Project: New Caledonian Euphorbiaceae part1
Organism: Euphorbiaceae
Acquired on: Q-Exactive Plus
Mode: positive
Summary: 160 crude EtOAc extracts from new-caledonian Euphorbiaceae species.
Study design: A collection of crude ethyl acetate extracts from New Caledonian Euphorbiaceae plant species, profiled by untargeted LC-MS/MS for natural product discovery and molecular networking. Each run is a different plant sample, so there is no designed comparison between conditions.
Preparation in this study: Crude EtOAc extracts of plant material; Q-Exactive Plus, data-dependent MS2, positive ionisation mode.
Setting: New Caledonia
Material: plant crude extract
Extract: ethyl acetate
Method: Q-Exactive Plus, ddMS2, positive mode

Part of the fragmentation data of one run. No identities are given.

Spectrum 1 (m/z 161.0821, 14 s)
m/z;intensité
54.0345;13
63.0303;2
66.0345;2
67.0297;3
68.0500;35
69.0452;9
79.0297;12
80.0499;3
91.0675;2
92.0498;11
93.0451;61
94.0528;3
95.0607;22
96.0447;24
105.0454;2
107.0605;3
108.0559;3
111.0555;8
119.0605;20
120.0558;85
121.0641;27
134.0712;18
136.0498;5
144.0563;3
147.9695;2
161.0822;100

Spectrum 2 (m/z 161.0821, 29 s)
m/z;intensité
54.0346;10
67.0298;5
68.0500;32
69.0451;7
79.0295;12
92.0499;3
93.0451;68
95.0607;20
96.0446;25
107.0608;6
111.0556;6
119.0606;20
120.0558;77
121.0637;29
134.0712;15
136.0509;4
161.0822;100

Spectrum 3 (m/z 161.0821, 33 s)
m/z;intensité
54.0344;13
67.0295;4
68.0500;36
72.9675;3
79.0295;17
80.0502;4
92.0497;4
93.0451;55
94.0403;4
95.0607;14
96.0448;25
107.0603;4
108.0558;5
111.0554;5
119.0606;20
120.0558;70
121.0634;29
134.0710;20
161.0822;100

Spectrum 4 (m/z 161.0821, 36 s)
m/z;intensité
54.0344;7
66.0342;5
68.0499;32
69.0453;7
85.0875;5
93.0451;63
95.0608;21
96.0447;24
119.0605;11
120.0556;84
121.0635;30
134.0712;11
161.0822;100

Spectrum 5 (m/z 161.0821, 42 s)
m/z;intensité
54.0345;8
68.0499;44
69.0453;7
78.0342;4
79.0296;9
92.0494;5
93.0451;70
95.0609;22
96.0447;36
119.0608;28
120.0558;85
121.0636;24
126.0350;4
134.0714;19
136.0501;5
161.0822;100

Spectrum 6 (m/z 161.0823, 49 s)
m/z;intensité
54.0344;8
57.0450;1
66.0343;2
66.0400;3
67.0296;6
68.0500;25
69.0451;5
79.0295;17
80.0374;2
80.0497;2
81.0449;1
92.0497;7
93.0451;47
94.0526;2
95.0608;11
96.0447;13
101.9397;1
105.0700;6
107.0607;2
108.0559;5
111.0552;6
119.0604;13
119.0855;5
120.0557;70
121.0638;38
134.0714;16
135.0664;2
136.0513;1
138.0664;1
144.0558;2
161.0820;100

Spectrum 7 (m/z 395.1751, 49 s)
m/z;intensité
57.0706;4
66.0187;3
69.0704;1
83.0862;1
85.0654;1
95.0857;1
96.0810;2
98.0966;100
99.1002;3
133.1008;1
173.0115;1
182.1534;17
293.1097;1
311.0805;2
311.1166;53
312.1204;3
329.1982;1
395.1733;1

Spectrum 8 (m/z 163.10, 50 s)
m/z;intensité
55.9350;1
71.9298;2
71.9407;5
72.9376;26
84.9601;23
89.9402;2
90.9480;13
99.9483;3
102.9705;3
107.9507;1
108.9583;1
111.9685;2
112.9669;10
113.9638;100
115.9429;2
130.9771;2
131.9741;29
133.9534;3
154.9899;2

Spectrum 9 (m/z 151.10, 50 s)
m/z;intensité
55.9350;1
61.0113;100
62.0146;1
62.0191;3
67.9354;2
68.9355;2
68.9433;3
69.9345;9
70.9424;5
70.9584;4
71.9299;2
72.9377;18
87.9068;3
88.9527;1
90.9480;9
100.0096;2
102.9302;9
105.9172;7
108.0167;4
109.0151;14
110.9607;1
117.9172;4
120.9406;43
121.9418;1
123.9277;1
128.9711;11
131.0070;1
132.1018;2
132.9405;2
135.1040;1
135.9276;23
138.9509;15
139.0164;2
146.9816;15

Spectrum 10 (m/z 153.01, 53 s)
m/z;intensité
61.0104;22
61.0139;4
62.0137;5
63.0062;25
63.0098;3
63.9975;4
70.9415;7
70.9575;4
71.9290;11
72.9368;15
75.9457;4
79.0217;50
79.0547;4
90.9481;9
101.0136;39
104.9313;4
107.0494;11
109.0110;61
110.0189;6
111.9685;16
114.0031;11
118.0162;12
120.9404;3
122.9422;18
123.0083;100
124.0058;5
129.9787;3
130.9665;12
132.0135;6
134.9562;6
137.9286;12
139.0002;4
140.9464;4
141.0159;17
148.9769;14
150.9510;13

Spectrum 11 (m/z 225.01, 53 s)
m/z;intensité
55.9351;10
61.0113;24
62.0191;100
63.0225;5
64.0149;8
71.9299;16
72.9377;9
78.0139;2
87.9069;4
89.9404;3
90.9480;14
105.9174;6
107.9507;3
117.9172;2
118.9250;9
119.0017;3
133.9486;3
134.9200;2
134.9560;6
135.9275;3
136.9358;5
137.0116;21
138.0128;3
146.9957;11
150.9509;9
151.9594;4
152.9668;3
155.0222;8
155.9743;4
165.0066;72
166.0078;7
168.9619;2
178.9454;5
179.9543;8
183.0172;11
196.9562;4

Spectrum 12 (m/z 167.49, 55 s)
m/z;intensité
61.0113;24
62.0191;7
62.9906;19
64.0148;2
71.9299;11
72.9376;11
74.9532;2
78.0139;37
79.0217;57
81.0175;3
87.9069;2
88.9529;3
89.9402;6
90.9481;16
102.9480;5
107.9506;4
108.0167;3
108.9585;2
114.9864;11
115.9842;7
116.9094;19
118.9430;2
123.9916;6
124.9901;6
134.9198;100
134.9559;13
139.0001;6
141.0160;5
143.9672;4
144.9876;3
149.9429;3
150.9510;18
152.9303;31
152.9661;5
153.9596;3
157.0109;28

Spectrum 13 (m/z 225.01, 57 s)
m/z;intensité
55.9351;10
61.0113;20
62.0192;100
63.0224;6
64.0149;8
69.9507;1
71.9299;16
72.9377;8
87.9070;4
89.9401;5
90.9481;13
105.9174;6
107.9509;2
108.9585;3
117.9173;2
118.9250;7
119.0012;3
133.9483;3
134.9200;3
134.9563;8
135.9280;2
136.9356;6
136.9530;1
137.0117;32
146.9961;13
150.9512;7
151.9595;6
155.0223;11
165.0067;92
166.0078;9
168.9621;2
177.9565;3
178.9458;6
179.9542;5
183.0171;14
196.9567;4

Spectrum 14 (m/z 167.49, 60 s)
m/z;intensité
55.9350;2
61.0114;24
62.0192;5
62.9906;14
64.0149;2
71.9299;12
72.9376;9
78.0139;29
79.0217;52
88.9529;4
89.9401;6
90.9481;17
102.9480;4
107.9507;3
108.0166;4
114.9862;10
115.9843;6
116.9093;18
118.9432;3
123.9918;5
124.9905;4
134.9198;100
134.9561;11
137.9434;3
139.0003;7
141.0158;6
143.9672;5
144.9883;4
149.0235;3
149.9433;4
150.9509;14
152.9303;26
152.9669;3
153.9592;2
155.9547;2
157.0109;42

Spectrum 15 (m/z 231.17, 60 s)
m/z;intensité
55.0549;5
61.0112;1
69.0704;1
72.0813;2
83.0497;2
85.9801;25
96.0811;1
101.0598;3
114.0915;100
115.0950;4
131.1179;20
148.9703;2
170.9566;1
213.1596;12
214.1440;6

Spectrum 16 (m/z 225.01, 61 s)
m/z;intensité
55.9351;11
61.0113;15
62.0191;100
63.0226;6
64.0149;8
65.0452;4
69.9507;2
71.9299;15
72.9377;9
78.0139;2
87.9069;3
89.9401;5
90.9481;12
105.9172;5
107.9515;2
118.9250;9
118.9431;3
119.0015;4
133.9485;1
134.9194;3
134.9564;8
135.9280;3
136.9354;4
137.0117;30
146.9960;12
150.9512;7
151.9595;6
155.0222;13
155.9752;2
163.9408;2
165.0066;100
166.0080;8
178.9459;4
179.9541;4
183.0173;14
196.9575;4

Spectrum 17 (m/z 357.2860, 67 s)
m/z;intensité
69.0702;3
96.0811;16
113.1075;4
114.0915;94
115.0948;2
131.1179;31
209.1649;23
210.1481;2
226.1912;8
227.1753;100
228.1589;2
228.1788;6
244.2018;55
245.2054;3
322.2489;9
339.2755;14
340.2590;31
341.2618;2
357.2860;46

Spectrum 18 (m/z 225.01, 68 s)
m/z;intensité
55.9351;11
61.0113;16
62.0192;94
63.0187;1
63.0225;4
63.9018;11
63.9056;5
64.0149;7
71.9299;17
72.9377;9
81.0705;5
87.9068;4
89.9404;2
90.9482;11
105.9173;5
107.9507;2
118.9249;11
118.9424;2
119.0012;3
133.9485;3
134.9561;6
135.9279;2
136.9356;4
137.0118;28
138.0122;1
146.9960;14
150.9513;6
151.9592;5
155.0221;13
155.9747;4
165.0067;100
166.0076;11
178.9459;6
179.9536;2
183.0171;12
196.9569;5

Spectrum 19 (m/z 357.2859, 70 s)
m/z;intensité
61.0112;6
96.0811;15
114.0915;94
131.1181;27
160.0197;3
209.1645;18
226.1913;5
227.1752;100
228.1783;4
244.2022;55
268.8861;3
322.2474;11
339.2747;15
340.2589;38
357.2866;39

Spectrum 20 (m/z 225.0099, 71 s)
m/z;intensité
55.9351;8
61.0113;15
62.0191;93
63.0225;2
64.0149;7
71.9300;15
72.9377;8
81.0704;2
87.9069;4
89.9403;5
90.9481;11
100.1123;2
105.9175;5
105.9354;1
108.9588;1
118.9253;8
118.9428;2
119.0017;5
133.9484;2
134.9561;6
135.9280;2
136.9356;2
137.0117;32
146.9959;14
150.9511;9
151.9590;5
152.9669;4
155.0224;12
155.9748;4
156.0233;1
165.0067;100
166.0076;8
178.9462;4
179.9539;4
183.0175;15
196.9574;5

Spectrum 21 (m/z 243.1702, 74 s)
m/z;intensité
67.0547;2
84.9600;3
85.0653;39
96.0811;1
102.0918;3
113.0599;27
113.1078;1
114.0915;100
115.0949;4
131.1179;13
182.9797;1
183.9691;1
208.1334;3
243.1704;2

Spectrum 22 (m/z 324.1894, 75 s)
m/z;intensité
71.9489;2
152.9464;3
167.0954;2
197.9110;2
228.9279;16
230.9078;3
245.9315;13
246.9388;15
246.9606;2
263.9415;16
281.2172;2
294.1787;100

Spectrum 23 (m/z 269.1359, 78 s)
m/z;intensité
61.0113;8
62.0192;16
63.0268;8
74.0413;2
79.0216;4
94.0943;2
113.9868;2
114.0913;3
128.8844;2
146.9457;15
162.9514;8
163.9595;2
168.9566;2
179.9540;3
208.9541;2
209.9649;3
224.8977;2
225.1102;9
269.1357;100

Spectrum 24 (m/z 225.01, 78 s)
m/z;intensité
55.9351;11
61.0114;13
62.0191;90
63.0184;1
63.0224;5
64.0148;5
71.9300;13
72.9375;8
87.9068;5
89.9401;6
90.9481;11
100.1120;2
105.9171;5
107.9506;2
108.9587;2
118.9249;7
119.0012;5
124.9358;2
133.9481;2
134.9191;2
134.9564;3
135.9278;2
136.9354;5
137.0116;29
146.9960;16
150.9510;5
151.9588;6
152.9669;2
155.0222;11
155.9743;5
165.0066;100
166.0080;8
177.9564;2
178.9457;4
183.0170;14
196.9563;4

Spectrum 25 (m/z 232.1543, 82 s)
m/z;intensité
55.0549;5
69.0704;4
83.0495;1
96.0812;4
101.0600;5
114.0915;100
115.0754;2
115.0948;4
132.1018;16
214.1438;25
215.1469;1

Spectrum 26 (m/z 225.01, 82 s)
m/z;intensité
55.9352;12
61.0114;11
62.0191;98
63.0224;5
64.0148;7
71.9300;19
72.9378;11
79.0217;1
87.9067;5
89.9402;2
90.0794;1
90.9480;8
93.0702;2
105.9172;5
118.9249;8
119.0011;5
133.9485;2
134.9197;2
134.9561;7
135.9278;2
136.9353;5
136.9526;2
137.0117;33
138.0129;1
146.9959;14
150.9509;8
151.9588;6
155.0220;13
155.9746;3
165.0066;100
166.0073;10
168.9612;1
177.9566;2
178.9452;2
183.0172;15
196.9566;3

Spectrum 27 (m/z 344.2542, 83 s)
m/z;intensité
55.0549;2
69.0705;2
89.0602;6
96.0811;5
101.0599;1
113.1077;1
114.0915;100
115.0950;3
131.1179;19
133.0861;1
214.1439;2
226.1913;2
227.1753;34
228.1595;11
244.2018;14
326.2436;14
327.2273;13

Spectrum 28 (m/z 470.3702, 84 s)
m/z;intensité
79.0545;2
96.0810;23
113.1075;7
114.0915;100
115.0952;2
121.8356;1
131.1179;17
208.1797;2
209.1647;50
210.1486;6
210.1682;2
226.1913;19
227.1753;90
227.1978;3
228.1590;11
228.1777;4
244.1779;3
244.2016;50
322.2485;42
323.2522;2
339.2751;13
340.2590;45
341.2613;2
357.2412;2
357.2857;49
358.2891;6
394.0634;2
435.3303;7
452.3595;20
453.3429;26
454.3457;3
470.3697;52

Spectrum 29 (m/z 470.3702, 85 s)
m/z;intensité
64.9064;1
64.9100;4
69.0705;4
79.0546;1
96.0811;24
97.0654;1
97.0845;3
113.1075;9
114.0915;100
115.0947;12
131.1179;21
132.1212;1
209.1647;43
210.1489;2
210.1683;10
226.1913;16
227.1752;74
228.1589;11
228.1789;17
229.1626;3
244.2018;40
245.2050;10
322.2484;27
323.2525;14
339.2752;11
340.2577;32
341.2642;13
357.2859;37
358.2889;17
435.3329;4
436.3370;3
452.3598;14
453.3473;21
454.3472;12
470.3702;28

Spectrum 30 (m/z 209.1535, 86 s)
m/z;intensité
55.0549;32
64.0254;5
69.0342;3
69.0704;6
81.0704;6
83.0496;56
83.0860;28
85.0653;3
93.0702;11
95.0495;34
95.0859;7
97.0649;5
97.1015;7
99.0444;8
107.0858;29
109.0648;3
109.1014;14
111.0807;7
121.1013;100
122.1043;6
123.1168;9
125.0962;9
133.1012;5
135.1167;4
149.1325;5
151.1116;21
153.0909;12
163.1480;23
167.1429;40
168.1463;3
173.1320;4
185.9279;3
185.9635;3
191.1430;7
203.9381;9
209.1532;10

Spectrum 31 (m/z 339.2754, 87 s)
m/z;intensité
63.9510;4
63.9548;2
69.0703;1
96.0811;9
113.1077;3
114.0915;26
115.0952;1
131.1181;2
151.1119;1
167.1428;2
209.1655;5
210.1118;1
226.1913;2
227.1754;11
322.2498;1
339.2754;100

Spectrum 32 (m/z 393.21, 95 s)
m/z;intensité
57.0704;1
71.0190;1
71.0861;1
83.0773;1
87.9298;1
149.0233;11
150.0268;6
151.0277;1
189.2059;1
266.1832;7
320.2121;1
369.8632;1
393.2095;100

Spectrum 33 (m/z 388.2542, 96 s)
m/z;intensité
89.0602;100
115.1215;4
133.0859;32
259.9053;5

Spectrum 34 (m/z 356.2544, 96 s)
m/z;intensité
69.0703;1
85.0653;11
96.0811;7
113.0600;9
113.1073;3
114.0915;100
115.0758;2
115.0948;2
131.1180;10
190.1225;4
207.1493;2
208.1331;18
225.1602;2
226.1913;2
227.1750;11
228.1595;2
244.2021;4
338.2444;2

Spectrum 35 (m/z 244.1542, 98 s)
m/z;intensité
85.0652;72
86.0686;2
113.0599;47
114.0632;2
114.0915;100
115.0754;2
115.0950;4
132.1019;17
166.9953;2
185.0062;2

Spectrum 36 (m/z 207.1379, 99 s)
m/z;intensité
57.0341;3
57.0706;5
67.0548;18
69.0341;5
85.0653;13
93.0701;7
95.0496;3
95.0859;100
96.0893;3
105.0702;11
107.0858;21
109.0647;6
109.1014;7
119.0857;30
121.0647;5
121.1012;17
123.0806;90
123.1169;11
124.0833;5
131.0853;3
133.1011;10
137.0960;8
147.0806;7
147.1167;19
149.0961;31
151.0752;7
161.0594;6
161.0963;3
161.1324;26
163.1118;5
165.1278;11
171.1168;7
174.1040;5
184.9689;15
189.1271;27
207.1377;38

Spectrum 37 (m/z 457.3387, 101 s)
m/z;intensité
63.9306;13
69.0703;1
96.0811;9
113.1075;5
114.0915;100
115.0755;1
115.0954;2
131.1179;14
195.1496;3
209.1646;8
210.1490;2
214.1454;1
226.1920;5
227.1751;36
228.1589;19
244.2018;17
309.2169;2
322.2490;2
327.2282;9
339.2746;5
340.2589;14
341.2445;4
357.2853;8
439.3284;14
440.3110;8

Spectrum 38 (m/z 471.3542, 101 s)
m/z;intensité
66.9881;1
69.0705;2
75.0934;1
96.0811;20
113.1077;6
114.0915;100
132.1016;10
150.8462;1
209.1650;42
210.1482;4
224.2107;2
226.1916;7
227.1753;55
228.1594;72
229.1636;4
245.1859;44
246.1896;3
322.2489;31
323.2516;2
340.2593;27
341.2427;36
342.2469;3
358.2278;3
358.2699;57
359.2720;3
435.3344;3
453.3434;38
454.3278;13
471.3544;53

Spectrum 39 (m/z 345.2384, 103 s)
m/z;intensité
55.0549;3
63.9691;10
69.0704;3
96.0810;7
101.0599;3
114.0915;100
115.0753;4
115.0948;1
132.1019;16
195.1492;1
214.1432;1
227.1749;9
228.1593;58
229.1616;3
245.1855;17
327.2275;24

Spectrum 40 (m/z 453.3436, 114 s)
m/z;intensité
69.0705;6
96.0812;38
97.0656;1
97.0846;1
113.1077;19
114.0916;99
115.0757;2
115.0947;1
132.1017;1
191.1543;1
208.1808;6
209.1648;100
210.1503;2
210.1679;7
226.1912;28
227.1755;18
228.1594;34
229.1627;2
307.1202;1
321.2661;5
322.2489;77
323.2549;8
339.2758;14
340.2582;11
435.3335;34
436.3374;8
453.3438;47
